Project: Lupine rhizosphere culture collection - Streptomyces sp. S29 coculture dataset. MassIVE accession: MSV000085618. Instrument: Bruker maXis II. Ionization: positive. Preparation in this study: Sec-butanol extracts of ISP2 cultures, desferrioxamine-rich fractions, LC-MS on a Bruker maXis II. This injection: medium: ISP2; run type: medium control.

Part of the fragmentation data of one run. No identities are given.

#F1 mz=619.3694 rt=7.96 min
|Product m/z|Relative intensity|
|---|---|
|95.0754|5|
|133.0707|17|
|177.0911|7|
|307.2242|5|
|355.1129|10|
|437.2887|9|
|598.3928|21|
|614.4124|7|
|615.4171|28|
|616.4221|11|
|617.3322|181|
|617.3901|21|
|619.3686|999|

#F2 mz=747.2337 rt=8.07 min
|Product m/z|Relative intensity|
|---|---|
|133.0715|35|
|251.0186|36|
|272.9971|281|
|274.0005|37|
|355.1129|42|
|385.1100|999|
|386.1132|220|
|647.3401|46|
|729.4529|50|

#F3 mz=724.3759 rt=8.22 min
|Product m/z|Relative intensity|
|---|---|
|117.0777|24|
|133.0706|119|
|177.0917|68|
|210.0923|20|
|221.1130|23|
|285.2458|18|
|333.1504|19|
|377.1714|21|
|399.1328|24|
|713.3857|39|
|713.8871|27|
|721.8984|246|
|722.3998|186|
|724.3759|999|

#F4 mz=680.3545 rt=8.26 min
|Product m/z|Relative intensity|
|---|---|
|117.0775|21|
|133.0708|134|
|177.0917|73|
|188.0815|23|
|210.0921|25|
|221.1126|27|
|232.1026|23|
|669.3650|40|
|669.8666|26|
|677.3455|44|
|677.4045|20|
|677.8768|173|
|678.3787|124|
|680.3547|999|

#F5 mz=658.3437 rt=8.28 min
|Product m/z|Relative intensity|
|---|---|
|117.0779|22|
|133.0706|141|
|166.0707|26|
|177.0917|79|
|188.0816|24|
|210.0922|34|
|221.1135|27|
|232.1028|21|
|285.2461|23|
|647.3546|37|
|647.8570|23|
|655.8667|155|
|656.3688|84|
|658.3446|999|

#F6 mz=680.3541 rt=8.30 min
|Product m/z|Relative intensity|
|---|---|
|117.0772|21|
|133.0706|118|
|177.0919|62|
|188.0814|22|
|399.1332|18|
|614.3230|63|
|614.8242|34|
|669.3652|50|
|669.8663|29|
|677.3464|38|
|677.4036|20|
|677.8776|203|
|678.3790|151|
|680.3552|999|

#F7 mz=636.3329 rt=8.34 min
|Product m/z|Relative intensity|
|---|---|
|117.0779|20|
|133.0706|129|
|166.0712|26|
|177.0919|58|
|188.0814|27|
|210.0923|17|
|570.3010|31|
|570.8030|25|
|625.3425|37|
|625.8460|21|
|633.3826|23|
|633.8558|110|
|634.3571|72|
|636.3333|999|

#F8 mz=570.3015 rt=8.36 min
|Product m/z|Relative intensity|
|---|---|
|117.0778|16|
|133.0708|119|
|144.0605|28|
|166.0709|40|
|177.0916|52|
|188.0812|31|
|210.0923|20|
|221.1123|17|
|232.1028|19|
|559.3121|16|
|559.8120|15|
|567.8233|22|
|568.3255|17|
|570.3012|999|

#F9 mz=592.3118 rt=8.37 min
|Product m/z|Relative intensity|
|---|---|
|117.0777|17|
|133.0703|91|
|144.0604|19|
|166.0709|24|
|177.0916|49|
|188.0813|31|
|210.0919|22|
|526.2794|24|
|581.3226|31|
|581.8243|20|
|589.3604|19|
|589.8349|44|
|590.3361|27|
|592.3119|999|

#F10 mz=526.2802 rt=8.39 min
|Product m/z|Relative intensity|
|---|---|
|117.0775|9|
|133.0706|95|
|144.0606|30|
|166.0712|39|
|177.0919|38|
|188.0819|40|
|210.0925|23|
|221.1131|11|
|232.1026|10|
|377.1705|12|
|417.1909|13|
|487.2834|33|
|515.2902|10|
|526.2796|999|

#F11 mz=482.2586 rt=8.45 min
|Product m/z|Relative intensity|
|---|---|
|97.0903|10|
|133.0707|60|
|143.0540|11|
|144.0607|34|
|166.0713|31|
|177.0916|31|
|188.0816|25|
|210.0914|13|
|411.1243|9|
|429.2868|9|
|479.2556|32|
|479.2968|12|
|480.2603|11|
|482.2586|999|

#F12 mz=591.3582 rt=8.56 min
|Product m/z|Relative intensity|
|---|---|
|95.0748|36|
|107.0374|36|
|157.0829|32|
|411.3150|999|
|412.3181|290|
|413.3214|41|
|429.3236|81|
|589.3613|235|
|591.3619|40|

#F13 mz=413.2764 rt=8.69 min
|Product m/z|Relative intensity|
|---|---|
|272.9975|105|
|274.0001|16|
|397.3012|7|
|413.2765|999|

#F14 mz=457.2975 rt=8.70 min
|Product m/z|Relative intensity|
|---|---|
|95.0749|8|
|109.0888|10|
|119.0728|7|
|121.0876|10|
|133.0858|16|
|221.1281|11|
|272.9970|37|
|413.1382|130|
|414.1409|33|
|414.2501|7|
|415.1445|9|
|441.2860|18|
|455.2985|26|
|457.2975|999|

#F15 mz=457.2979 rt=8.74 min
|Product m/z|Relative intensity|
|---|---|
|95.0747|57|
|107.0732|54|
|109.0887|46|
|119.0718|45|
|133.0855|62|
|272.9974|75|
|413.1379|387|
|414.1414|98|
|421.2981|51|
|425.2923|84|
|439.3069|49|
|443.3013|148|
|455.2995|222|
|457.2975|999|

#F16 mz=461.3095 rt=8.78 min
|Product m/z|Relative intensity|
|---|---|
|95.0748|114|
|105.0580|110|
|107.0733|92|
|119.0718|123|
|133.0857|118|
|251.0175|171|
|421.2978|90|
|425.2930|249|
|443.3010|559|
|444.3043|169|
|457.2764|999|
|458.2794|429|
|459.2886|122|
|461.3091|125|

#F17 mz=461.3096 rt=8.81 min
|Product m/z|Relative intensity|
|---|---|
|95.0750|75|
|105.0578|73|
|107.0734|72|
|109.0888|67|
|121.0876|67|
|133.0861|79|
|425.2925|167|
|439.2700|113|
|443.3009|286|
|444.3050|89|
|457.2775|999|
|458.2809|454|
|459.2866|82|
|461.3098|80|

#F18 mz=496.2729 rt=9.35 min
|Product m/z|Relative intensity|
|---|---|
|117.0777|5|
|133.0708|49|
|144.0602|25|
|166.0706|35|
|177.0918|23|
|188.0817|34|
|210.0919|18|
|221.1129|7|
|232.1027|12|
|254.1131|6|
|481.2063|7|
|496.2728|999|

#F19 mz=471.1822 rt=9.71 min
|Product m/z|Relative intensity|
|---|---|
|129.9730|17|
|142.9221|90|
|371.1196|13|
|427.3098|17|
|467.3171|377|
|468.3202|167|
|468.3862|13|
|469.2605|17|
|469.2948|32|
|469.3217|42|
|471.1823|999|

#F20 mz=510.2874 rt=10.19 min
|Product m/z|Relative intensity|
|---|---|
|133.0708|23|
|144.0605|17|
|166.0709|19|
|177.0918|9|
|188.0816|19|
|210.0923|15|
|232.1031|8|
|510.2870|999|

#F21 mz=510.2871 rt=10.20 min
|Product m/z|Relative intensity|
|---|---|
|133.0706|22|
|144.0604|17|
|166.0709|30|
|177.0919|12|
|188.0816|25|
|210.0923|17|
|232.1027|10|
|371.1201|5|
|510.2868|999|

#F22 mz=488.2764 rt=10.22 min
|Product m/z|Relative intensity|
|---|---|
|133.0707|13|
|144.0605|12|
|166.0707|15|
|177.0915|6|
|188.0810|9|
|210.0926|6|
|481.2070|5|
|488.2762|999|

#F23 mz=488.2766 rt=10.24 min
|Product m/z|Relative intensity|
|---|---|
|133.0708|15|
|144.0602|12|
|166.0711|14|
|177.0917|9|
|188.0811|10|
|210.0917|8|
|485.3239|5|
|488.2760|999|

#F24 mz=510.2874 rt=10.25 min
|Product m/z|Relative intensity|
|---|---|
|133.0708|25|
|144.0605|19|
|166.0707|22|
|177.0918|11|
|188.0818|17|
|210.0917|10|
|232.1030|6|
|371.1197|13|
|510.2867|999|

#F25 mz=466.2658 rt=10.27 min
|Product m/z|Relative intensity|
|---|---|
|129.9726|5|
|133.0704|6|
|144.0602|5|
|158.9455|12|
|166.0710|9|
|226.9250|11|
|466.2654|999|

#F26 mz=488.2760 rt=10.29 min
|Product m/z|Relative intensity|
|---|---|
|133.0706|10|
|144.0605|6|
|158.9454|6|
|166.0708|12|
|188.0815|8|
|210.0924|5|
|216.8979|8|
|226.9253|9|
|484.3128|31|
|485.3201|15|
|486.3506|5|
|488.2762|999|

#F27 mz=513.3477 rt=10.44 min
|Product m/z|Relative intensity|
|---|---|
|443.2600|18|
|510.2865|263|
|510.7882|138|
|511.2625|15|
|511.2898|49|
|511.3387|64|
|511.7902|11|
|513.3539|999|

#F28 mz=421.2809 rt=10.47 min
|Product m/z|Relative intensity|
|---|---|
|120.9732|17|
|129.9722|14|
|133.0710|14|
|149.0057|26|
|151.0793|57|
|158.9455|55|
|173.1124|9|
|216.8975|50|
|217.1329|9|
|218.8949|20|
|226.9249|43|
|403.3314|12|
|419.2835|11|
|421.2804|999|

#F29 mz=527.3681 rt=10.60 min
|Product m/z|Relative intensity|
|---|---|
|120.9734|112|
|129.9725|25|
|158.9455|63|
|226.9255|94|
|256.9323|79|
|265.9321|35|
|457.2745|77|
|524.3004|157|
|524.3666|47|
|524.8026|100|
|525.2806|33|
|525.3038|36|
|525.3538|94|
|527.3677|999|

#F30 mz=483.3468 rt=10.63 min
|Product m/z|Relative intensity|
|---|---|
|98.9730|171|
|120.9727|20|
|145.9452|22|
|158.9460|32|
|479.2982|30|
|479.3167|21|
|479.3885|29|
|480.2783|115|
|480.3124|33|
|480.4037|33|
|480.7802|41|
|481.2817|21|
|481.3304|137|
|483.3463|999|

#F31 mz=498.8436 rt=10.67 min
|Product m/z|Relative intensity|
|---|---|
|158.9458|369|
|226.9253|999|
|227.9290|31|
|294.9048|185|
|362.8851|45|
|495.2836|133|
|495.3444|76|
|495.7839|75|
|496.3428|50|
|497.3240|500|

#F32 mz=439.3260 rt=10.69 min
|Product m/z|Relative intensity|
|---|---|
|96.9106|48|
|129.9732|71|
|134.9871|31|
|158.9454|28|
|216.8976|27|
|232.8699|35|
|304.9375|25|
|371.1190|170|
|372.1209|23|
|373.1877|23|
|435.2950|38|
|437.3092|60|
|437.3326|28|
|439.3253|999|

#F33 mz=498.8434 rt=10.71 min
|Product m/z|Relative intensity|
|---|---|
|120.9734|46|
|129.9725|35|
|158.9456|543|
|226.9253|999|
|227.9282|42|
|294.9049|184|
|362.8844|77|
|495.2827|68|
|495.3456|124|
|495.7820|39|
|496.3409|51|
|497.3255|218|

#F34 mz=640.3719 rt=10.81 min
|Product m/z|Relative intensity|
|---|---|
|115.0989|19|
|117.0777|6|
|120.9730|7|
|129.9728|8|
|173.1335|23|
|185.1131|5|
|214.1304|10|
|226.9258|8|
|231.1693|9|
|265.9317|8|
|637.8945|8|
|638.3958|6|
|640.3719|999|

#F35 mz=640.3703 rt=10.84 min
|Product m/z|Relative intensity|
|---|---|
|115.0990|23|
|117.0770|6|
|120.9736|18|
|128.9385|6|
|129.9728|13|
|173.1331|32|
|185.1123|10|
|214.1318|10|
|226.9269|14|
|231.1696|8|
|636.3248|8|
|637.8928|14|
|638.3978|7|
|640.3714|999|

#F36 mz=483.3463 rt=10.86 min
|Product m/z|Relative intensity|
|---|---|
|145.9445|20|
|158.9469|13|
|216.8975|17|
|281.9030|10|
|295.0956|19|
|296.1024|11|
|479.2169|15|
|479.3852|20|
|480.2807|13|
|480.3093|55|
|480.3995|30|
|481.3304|31|
|481.4036|22|
|483.3463|999|

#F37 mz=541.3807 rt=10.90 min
|Product m/z|Relative intensity|
|---|---|
|129.9725|254|
|132.9720|31|
|134.9872|48|
|158.9456|47|
|197.9517|58|
|226.9247|45|
|265.9315|209|
|270.9467|53|
|471.2887|54|
|537.1881|39|
|538.3809|45|
|539.2996|26|
|539.3663|230|
|541.3811|999|

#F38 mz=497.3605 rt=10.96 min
|Product m/z|Relative intensity|
|---|---|
|120.9730|9|
|158.9457|114|
|226.9251|259|
|294.9043|42|
|362.8833|11|
|493.1681|14|
|493.4011|8|
|494.3235|13|
|494.4144|15|
|495.3446|103|
|497.3603|999|

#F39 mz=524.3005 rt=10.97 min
|Product m/z|Relative intensity|
|---|---|
|120.9733|45|
|129.9725|31|
|216.8967|28|
|226.9263|29|
|256.9329|29|
|265.9312|45|
|385.1347|47|
|520.3373|25|
|520.4270|55|
|521.3409|16|
|521.4312|23|
|522.3491|44|
|522.4434|35|
|524.3005|999|

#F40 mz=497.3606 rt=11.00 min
|Product m/z|Relative intensity|
|---|---|
|120.9734|9|
|158.9458|108|
|226.9254|271|
|227.9295|12|
|294.9048|38|
|362.8849|12|
|495.3456|26|
|497.3606|999|
